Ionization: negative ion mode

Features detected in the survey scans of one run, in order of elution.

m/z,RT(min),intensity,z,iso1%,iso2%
249.062,7.23,9.2e4,-,-,-
132.030,7.23,8.8e4,-,-,-
315.059,7.23,8.5e4,-,-,-
330.064,7.23,8.3e4,-,-,-
156.007,7.23,8.1e4,-,-,-
161.046,7.23,8.0e4,-,-,-
349.043,7.23,7.9e4,-,-,-
361.054,7.23,7.2e4,-,-,-
215.057,7.23,6.5e4,-,-,-
232.047,7.23,6.4e4,-,-,-
348.039,7.23,6.2e4,-,-,-
115.017,7.23,5.4e4,-,-,-
194.989,7.23,5.3e4,-,-,-
406.081,7.23,5.1e4,-,-,-
509.096,7.23,5.1e4,-,-,-
492.104,7.23,4.7e4,-,-,-
270.082,7.23,4.6e4,-,-,-
366.073,7.23,4.4e4,-,-,-
901.139,7.23,4.4e4,-,-,-
593.118,7.23,4.4e4,1,56,-
467.086,7.23,4.2e4,-,-,-
186.041,7.23,4.1e4,-,-,-
152.036,7.23,3.9e4,-,-,-
393.084,7.25,3.9e5,-,-,-
288.976,7.25,3.6e5,-,-,-
245.031,7.25,2.7e5,-,-,-
275.041,7.25,2.2e5,-,-,-
317.016,7.25,2.0e5,1,7,-
333.058,7.25,1.9e5,-,-,-
365.054,7.25,1.8e5,-,-,-
441.070,7.25,1.7e5,1,11,-
504.078,7.25,1.5e5,1,23,-
503.080,7.25,1.5e5,-,-,-
334.056,7.25,1.5e5,-,-,-
316.056,7.25,1.4e5,-,-,-
367.071,7.25,1.4e5,1,10,34
415.074,7.25,1.2e5,-,-,-
376.034,7.25,9.3e4,-,-,-
393.049,7.25,9.0e4,-,-,-
317.053,7.25,8.9e4,-,-,-
